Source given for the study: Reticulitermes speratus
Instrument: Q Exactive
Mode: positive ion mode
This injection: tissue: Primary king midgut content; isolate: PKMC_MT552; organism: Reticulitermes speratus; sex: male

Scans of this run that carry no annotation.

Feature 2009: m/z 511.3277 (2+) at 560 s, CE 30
strong (>30%): 89.061 133.086 91.593 177.112
medium (5-30%): 87.045 149.117 102.068 80.055 221.138 977.929 107.070 199.127 330.040 272.652

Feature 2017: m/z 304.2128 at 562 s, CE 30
strong (>30%): 111.117
medium (5-30%): 69.071 112.121 199.170

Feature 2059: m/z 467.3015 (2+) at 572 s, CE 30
strong (>30%): 89.061 133.086
medium (5-30%): 177.113 149.117 87.045 73.029 91.591 124.081 80.055 221.138 107.071 155.100 102.068 146.094

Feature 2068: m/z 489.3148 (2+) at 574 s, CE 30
strong (>30%): 89.061 133.086 177.112
medium (5-30%): 87.045 102.068 149.118 124.081 80.055 73.029 91.591 283.174 131.071 492.925
weak (<5%): 199.126

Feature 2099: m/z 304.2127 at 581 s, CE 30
strong (>30%): 111.117 69.071
medium (5-30%): 112.121 199.170

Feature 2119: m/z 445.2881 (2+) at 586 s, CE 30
strong (>30%): 89.061 133.086
medium (5-30%): 177.112 91.593 155.099 73.029 87.045 149.118 102.068 80.055 359.030 221.138 131.070 124.081

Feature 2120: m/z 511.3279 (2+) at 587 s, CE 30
strong (>30%): 89.061 133.086
medium (5-30%): 177.113 91.593 87.045 80.056 423.806 73.029 182.805 149.118 134.090 90.064 101.823 194.124

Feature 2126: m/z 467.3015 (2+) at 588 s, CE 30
strong (>30%): 89.061 133.086 177.112
medium (5-30%): 102.068 87.045 73.029 91.595 80.055 149.118 155.099 221.138 124.081 107.071 91.589

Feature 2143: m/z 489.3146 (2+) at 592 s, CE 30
strong (>30%): 89.061 133.086 177.112
medium (5-30%): 149.118 87.045 73.029 107.071 221.139 102.068 80.055 199.126 91.593 134.089 131.071

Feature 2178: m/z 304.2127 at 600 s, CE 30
strong (>30%): 111.117 69.071
medium (5-30%): 112.121 199.170

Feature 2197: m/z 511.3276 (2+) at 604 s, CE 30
strong (>30%): 89.061 133.086
medium (5-30%): 177.113 87.045 149.118 155.099 107.071 102.068 91.594 73.029 80.056 259.743 270.791 163.554

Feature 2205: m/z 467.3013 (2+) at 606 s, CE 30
strong (>30%): 89.061 133.086 177.112
medium (5-30%): 149.118 87.045 124.081 91.592 73.029 102.068 80.055 107.071 221.139 155.099 73.066

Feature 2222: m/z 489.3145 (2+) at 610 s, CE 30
strong (>30%): 89.060 133.086
medium (5-30%): 177.112 149.118 87.045 73.029 102.068 91.593 221.138 155.099 283.176
weak (<5%): 124.081 90.064 772.056

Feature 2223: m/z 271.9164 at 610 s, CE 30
strong (>30%): 208.955 251.002 189.002 106.066 226.965
medium (5-30%): 84.960 190.945 54.964

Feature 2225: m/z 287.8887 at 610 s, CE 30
strong (>30%): 111.117 69.071
medium (5-30%): 112.121
weak (<5%): 184.970 70.074

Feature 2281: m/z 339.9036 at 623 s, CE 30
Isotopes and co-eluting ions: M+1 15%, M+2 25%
strong (>30%): 280.246 183.077 329.324 74.873 166.993 148.114 84.960

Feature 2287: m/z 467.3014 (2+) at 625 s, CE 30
strong (>30%): 89.061 133.086 177.112
medium (5-30%): 87.045 91.593 149.118 102.068 73.029 80.055 221.140 155.098
weak (<5%): 69.071 131.071 124.081

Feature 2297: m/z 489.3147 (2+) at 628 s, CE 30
strong (>30%): 89.061 133.086 177.112
medium (5-30%): 87.045 73.029 91.595 221.138 102.068 155.099 149.118 80.055 91.589 131.071 107.071

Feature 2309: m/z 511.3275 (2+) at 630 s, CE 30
strong (>30%): 89.061 133.086 91.592 177.112
medium (5-30%): 73.029 124.081 87.045 370.889 149.118 107.071 101.958 402.873 110.217 301.140

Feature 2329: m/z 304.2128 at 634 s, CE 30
strong (>30%): 111.117 69.071
medium (5-30%): 112.121 199.169

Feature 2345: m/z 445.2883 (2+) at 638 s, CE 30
strong (>30%): 89.061 133.086
medium (5-30%): 177.112 87.045 149.118 221.138 73.029 124.081 359.029 146.094 91.596 91.590 80.055 102.068

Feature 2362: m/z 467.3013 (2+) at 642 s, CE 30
strong (>30%): 89.061 133.086 177.113
medium (5-30%): 87.045 149.117 91.593 102.068 124.081 73.029 221.139 155.099 283.177 134.089
weak (<5%): 107.071

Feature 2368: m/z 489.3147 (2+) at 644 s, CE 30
strong (>30%): 89.060 133.086 177.113
medium (5-30%): 87.045 80.055 102.068 91.592 73.029 221.137 149.118 107.071 124.082 131.070 283.176

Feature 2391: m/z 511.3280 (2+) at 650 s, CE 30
strong (>30%): 89.061 133.086 91.591 177.112
medium (5-30%): 149.118 107.071 923.925 87.045 131.071 102.068 956.168 509.370 175.096 905.123

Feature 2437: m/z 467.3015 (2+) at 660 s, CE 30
strong (>30%): 89.061 133.086 177.112
medium (5-30%): 87.045 149.118 102.068 73.029 80.055 155.099 134.089 221.139
weak (<5%): 90.064 107.071 479.205

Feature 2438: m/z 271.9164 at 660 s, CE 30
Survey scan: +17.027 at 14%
strong (>30%): 208.955 251.003 106.066 189.001
medium (5-30%): 226.967 269.012 79.917 112.881 196.832 92.056 145.906 104.851

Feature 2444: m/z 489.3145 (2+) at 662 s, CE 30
strong (>30%): 89.061 133.086
medium (5-30%): 177.113 87.045 107.071 149.118 102.068 91.593 124.081 155.099 221.139 131.071 175.096 73.029

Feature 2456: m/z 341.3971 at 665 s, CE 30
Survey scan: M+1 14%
strong (>30%): 341.397
medium (5-30%): 200.237
weak (<5%): 282.325 149.979 226.921 72.090 182.088 58.943

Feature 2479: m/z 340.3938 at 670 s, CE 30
strong (>30%): 340.394
medium (5-30%): 253.802 215.254 251.078
weak (<5%): 206.880

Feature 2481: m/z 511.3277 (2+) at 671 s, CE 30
strong (>30%): 89.061 133.087
medium (5-30%): 91.592 177.113 102.068 87.045 650.374 724.752 187.884 73.029 360.781 236.579 554.281 192.649

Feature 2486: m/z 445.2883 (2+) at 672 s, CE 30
strong (>30%): 89.061 133.086 177.113
medium (5-30%): 87.045 359.029 149.118 124.082 73.029 121.123 155.099 102.068 91.593 80.055 91.058

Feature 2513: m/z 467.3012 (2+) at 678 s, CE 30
strong (>30%): 89.061 133.086
medium (5-30%): 177.112 87.045 73.029 102.068 91.592 149.118 107.071 80.055 124.081
weak (<5%): 221.139 155.099 121.123

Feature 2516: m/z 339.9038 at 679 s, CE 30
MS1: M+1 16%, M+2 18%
strong (>30%): 90.977 139.073 90.091 66.999

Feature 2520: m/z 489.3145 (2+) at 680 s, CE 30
strong (>30%): 89.061 133.086 177.113
medium (5-30%): 87.045 149.118 80.055 91.595 73.029 107.071 90.064 199.126 102.068 131.070 164.106

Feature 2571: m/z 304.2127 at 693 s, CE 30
strong (>30%): 111.117 69.071
medium (5-30%): 112.121 199.170

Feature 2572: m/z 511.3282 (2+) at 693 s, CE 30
strong (>30%): 89.061 133.086
medium (5-30%): 177.113 87.045 80.056 149.118 91.595 91.590 90.977 669.879 134.089 221.138 78.528 84.446

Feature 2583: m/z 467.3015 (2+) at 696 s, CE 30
strong (>30%): 89.061 133.086
medium (5-30%): 177.112 87.045 149.117 102.068 80.055 73.029 124.081 155.099 221.138 73.066 199.126 91.590

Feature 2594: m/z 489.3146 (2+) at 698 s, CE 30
strong (>30%): 89.061 133.086
medium (5-30%): 177.113 87.045 102.068 149.118 80.055 221.139 73.029 91.591 90.064 789.248 134.089 283.177

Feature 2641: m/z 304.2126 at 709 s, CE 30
strong (>30%): 111.117 69.071
medium (5-30%): 112.121 199.170

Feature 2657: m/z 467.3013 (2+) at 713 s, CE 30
strong (>30%): 89.061 133.086 177.113
medium (5-30%): 149.118 87.045 73.029 124.081 80.055 102.068 107.071 221.139 146.094 199.126 155.100

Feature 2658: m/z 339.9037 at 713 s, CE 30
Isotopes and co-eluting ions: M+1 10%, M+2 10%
strong (>30%): 91.596 91.590 84.092 180.498 137.682 171.826 129.365 112.757 78.205

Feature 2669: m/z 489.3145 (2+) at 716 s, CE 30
strong (>30%): 89.061 133.086 177.112
medium (5-30%): 87.045 102.068 91.592 149.117 80.055 221.139 124.081 107.071 73.029 263.879
weak (<5%): 246.990

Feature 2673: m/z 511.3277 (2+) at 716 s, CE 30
strong (>30%): 89.061 133.086
medium (5-30%): 91.591 177.112 87.045 80.055 149.118 221.139 868.827 970.750 282.018 574.890 131.402 112.508

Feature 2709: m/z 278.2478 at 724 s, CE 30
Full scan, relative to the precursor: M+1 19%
strong (>30%): 149.024
medium (5-30%): 209.081 191.071 57.071 81.071 95.086
weak (<5%): 109.102 261.221 67.055 167.034

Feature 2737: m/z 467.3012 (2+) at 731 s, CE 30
strong (>30%): 89.060 133.086
medium (5-30%): 177.113 87.045 149.117 102.068 73.029 91.591 107.071 80.055 124.081 155.100 90.064 283.175

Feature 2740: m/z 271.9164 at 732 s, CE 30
strong (>30%): 208.956 251.003 106.066
medium (5-30%): 226.967 189.001 174.985 262.186 190.945 100.849 60.073 55.998 56.001 56.902

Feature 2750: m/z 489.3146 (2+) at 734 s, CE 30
strong (>30%): 89.061 133.086
medium (5-30%): 177.113 149.118 87.045 73.029 80.055 102.068 91.594 221.138 155.099 265.165 124.081 146.094

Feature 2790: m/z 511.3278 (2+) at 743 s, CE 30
strong (>30%): 89.061 133.086 177.113
medium (5-30%): 91.592 87.045 155.100 149.118 392.004 188.435 121.122 239.826 134.090 221.056 136.445

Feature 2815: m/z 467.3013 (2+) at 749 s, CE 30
strong (>30%): 89.061 133.086
medium (5-30%): 177.112 149.118 102.068 87.045 73.029 80.055 221.139 146.094 199.126 91.592 155.099 124.081

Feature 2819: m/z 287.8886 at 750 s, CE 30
strong (>30%): 111.117 69.071
medium (5-30%): 112.121
weak (<5%): 70.074 184.970 55.055

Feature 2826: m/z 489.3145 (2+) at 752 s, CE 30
strong (>30%): 89.061 133.086
medium (5-30%): 177.112 87.045 102.068 149.118 73.029 199.126 80.055 221.139 124.082 134.089 107.071 91.595

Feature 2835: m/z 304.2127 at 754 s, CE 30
strong (>30%): 111.117 69.071
medium (5-30%): 112.121 199.169

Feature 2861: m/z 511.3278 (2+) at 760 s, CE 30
strong (>30%): 89.060 133.086 177.112
medium (5-30%): 91.595 149.118 87.045 73.029 221.139 1004.821 102.068 107.071 427.627 388.421 149.440

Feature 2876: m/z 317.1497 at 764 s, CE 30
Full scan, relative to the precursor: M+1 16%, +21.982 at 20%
strong (>30%): 106.066 225.102 132.045 224.927 150.055 294.970 236.928 252.923
medium (5-30%): 278.975 111.118 84.961 266.973 213.007 125.097

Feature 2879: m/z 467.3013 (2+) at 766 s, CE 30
strong (>30%): 89.061 133.086 177.112
medium (5-30%): 73.029 87.045 149.118 102.068 124.081 80.055 107.071 134.090 91.591 155.100 90.064

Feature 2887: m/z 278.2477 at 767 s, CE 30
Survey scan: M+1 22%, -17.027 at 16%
strong (>30%): 149.024
medium (5-30%): 209.081 191.071 57.071
weak (<5%): 167.034

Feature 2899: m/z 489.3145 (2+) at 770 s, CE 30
strong (>30%): 89.061 133.086 177.113
medium (5-30%): 87.045 149.118 73.029 221.140 91.592 155.099 80.055 107.071 102.068 115.075 155.600

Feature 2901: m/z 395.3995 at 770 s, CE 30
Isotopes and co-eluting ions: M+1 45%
strong (>30%): 84.082 395.399 58.066 123.117
medium (5-30%): 292.346 90.978 294.968 60.971 292.914 276.160 71.880 56.009

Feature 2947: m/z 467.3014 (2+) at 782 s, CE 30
strong (>30%): 89.061 133.086
medium (5-30%): 177.112 87.045 149.118 73.029 102.068 107.071 221.138 80.055 124.081 134.089 131.071 155.100

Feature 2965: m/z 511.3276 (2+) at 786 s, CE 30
strong (>30%): 133.086 89.061
medium (5-30%): 177.113 91.590 149.118 91.596 73.029 80.055 155.100 102.068 218.556 87.045 134.090 123.116

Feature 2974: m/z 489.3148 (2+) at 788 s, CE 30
strong (>30%): 89.061 133.086 177.112
medium (5-30%): 87.045 73.029 149.118 134.090 221.139 124.081 102.068 80.055 91.592 155.099 73.065

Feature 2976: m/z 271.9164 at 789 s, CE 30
strong (>30%): 208.955 251.002 106.066
medium (5-30%): 121.992 263.797 126.896 190.945 189.000 77.098

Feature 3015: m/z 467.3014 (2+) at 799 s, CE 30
strong (>30%): 89.061 133.086
medium (5-30%): 177.113 87.045 149.117 102.068 80.055 124.081 73.029 107.071 221.139 131.070
weak (<5%): 91.595 134.090

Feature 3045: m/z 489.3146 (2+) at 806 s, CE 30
strong (>30%): 133.086 89.061 177.113
medium (5-30%): 149.118 87.045 80.055 102.068 221.139 73.029 155.099 107.071 91.594 124.081 199.125

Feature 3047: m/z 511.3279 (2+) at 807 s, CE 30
strong (>30%): 89.061 133.086
medium (5-30%): 177.113 87.045 91.594 80.055 223.706 149.118 73.029 611.175 78.091 380.719 177.068 199.125

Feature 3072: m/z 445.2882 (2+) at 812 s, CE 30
strong (>30%): 89.061 133.086 177.113
medium (5-30%): 149.118 87.045 80.055 102.068 91.593 221.139 73.029 199.125 359.028 167.057 155.099

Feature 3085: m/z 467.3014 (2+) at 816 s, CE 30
strong (>30%): 89.061 133.086 177.112
medium (5-30%): 87.045 73.029 149.117 102.068 80.055 107.071 155.099 73.066 91.596 91.590 134.090

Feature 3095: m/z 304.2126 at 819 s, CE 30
strong (>30%): 111.117 69.071
medium (5-30%): 112.121 199.170

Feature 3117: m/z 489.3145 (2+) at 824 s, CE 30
strong (>30%): 89.061 133.086
medium (5-30%): 177.112 87.045 149.118 73.029 91.590 124.081 102.068 91.596 80.055 107.071 221.140 963.163

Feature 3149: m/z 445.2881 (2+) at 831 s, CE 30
strong (>30%): 89.061 133.086
medium (5-30%): 177.112 91.592 149.118 102.068 87.045 73.029 124.081 107.071 146.095 134.090 178.115 360.035

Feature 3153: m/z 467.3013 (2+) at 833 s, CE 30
strong (>30%): 89.061 133.086
medium (5-30%): 177.112 87.045 73.029 102.068 149.118 80.055 107.071 91.594 221.139 124.081 155.100 73.066

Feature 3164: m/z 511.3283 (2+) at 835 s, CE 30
strong (>30%): 89.060 133.086 177.113
medium (5-30%): 91.591 149.118 80.055 87.045 73.029 933.675 423.801 284.210 128.275 215.186 255.871

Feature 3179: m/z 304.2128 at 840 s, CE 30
strong (>30%): 111.117
medium (5-30%): 69.071 112.121 199.170

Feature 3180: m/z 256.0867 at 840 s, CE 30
strong (>30%): 128.950 174.021 156.011 146.962 186.993 163.976 216.068 163.075
medium (5-30%): 130.978 131.974 206.023 214.184 189.008 128.987

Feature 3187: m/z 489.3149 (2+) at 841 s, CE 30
strong (>30%): 89.061 133.086
medium (5-30%): 177.113 87.045 149.118 91.595 73.029 124.081 102.068 80.055 155.099 221.139 107.071 90.064

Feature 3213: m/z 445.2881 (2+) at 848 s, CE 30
strong (>30%): 89.061 133.086 177.112
medium (5-30%): 91.594 87.045 73.029 149.118 102.068 359.030 155.100 107.071 199.126 69.071 221.140

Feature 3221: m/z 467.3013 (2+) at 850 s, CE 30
strong (>30%): 89.061 133.086 177.112
medium (5-30%): 87.045 80.055 149.118 73.029 199.126 155.100 124.081 102.069 107.071 221.138 91.594

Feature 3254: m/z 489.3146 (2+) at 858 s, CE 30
strong (>30%): 89.061 133.086 177.112
medium (5-30%): 87.045 91.592 149.118 73.029 155.099 131.070 107.071 80.055 102.069 221.138 124.081

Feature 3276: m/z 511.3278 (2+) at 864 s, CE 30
strong (>30%): 89.061 133.086 177.112
medium (5-30%): 91.595 87.045 102.068 221.138 293.159 149.117 91.589 790.489 604.074 179.221 268.142

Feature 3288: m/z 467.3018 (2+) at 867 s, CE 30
strong (>30%): 89.061 133.086 177.112
medium (5-30%): 87.045 149.118 80.055 73.029 221.139 155.100 107.071 134.090 124.081 102.068
weak (<5%): 90.064

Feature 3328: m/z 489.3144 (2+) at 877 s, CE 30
strong (>30%): 89.061 133.086 177.112
medium (5-30%): 87.045 91.591 80.055 149.118 73.029 124.081 102.068 107.071 221.139 175.097 155.099

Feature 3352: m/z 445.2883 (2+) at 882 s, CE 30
strong (>30%): 89.061 133.086
medium (5-30%): 177.112 80.055 149.118 87.044 124.081 73.029 102.068 91.592 221.138 146.094 107.071 359.027

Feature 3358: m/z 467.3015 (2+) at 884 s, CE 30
strong (>30%): 89.061 133.086 177.113
medium (5-30%): 87.045 102.068 134.089 149.118 73.029 221.139 80.055 124.081 107.071 131.071 91.591

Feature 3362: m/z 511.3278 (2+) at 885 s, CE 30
strong (>30%): 89.061 133.086 177.112
medium (5-30%): 91.594 87.045 149.117 73.029 102.068 944.583 424.493 616.786 235.104 159.681 131.070

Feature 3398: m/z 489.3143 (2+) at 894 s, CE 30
strong (>30%): 89.061 133.086
medium (5-30%): 177.112 87.045 102.068 149.118 91.591 107.071 155.100 124.081 73.029 80.055 199.126 828.487

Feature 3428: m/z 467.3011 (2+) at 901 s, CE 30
strong (>30%): 89.061 133.086 177.113
medium (5-30%): 87.045 102.068 149.118 73.029 80.055 221.139 91.594 107.071
weak (<5%): 146.094 124.081 199.126

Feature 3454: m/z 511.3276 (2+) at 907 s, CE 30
strong (>30%): 133.086 89.061 177.113
medium (5-30%): 87.045 149.118 91.595 185.510 168.096 114.225 102.068 412.800 469.148 208.121 73.029

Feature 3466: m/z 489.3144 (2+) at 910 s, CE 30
strong (>30%): 89.060 133.086
medium (5-30%): 177.113 87.045 149.118 73.029 102.068 199.126 221.139 155.099 80.055 91.595 124.081
weak (<5%): 235.751

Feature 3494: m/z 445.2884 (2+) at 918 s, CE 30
strong (>30%): 89.061 133.086
medium (5-30%): 177.112 149.118 102.068 87.045 73.029 221.140 91.591 131.071 359.028 80.055 124.081 515.371

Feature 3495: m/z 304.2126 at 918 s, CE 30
strong (>30%): 111.117 69.071
medium (5-30%): 112.121 199.170

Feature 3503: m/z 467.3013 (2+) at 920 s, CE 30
strong (>30%): 89.061 133.086
medium (5-30%): 177.113 87.045 149.117 80.055 102.068 124.081 73.029 155.100 107.071 221.138 91.591
weak (<5%): 73.066
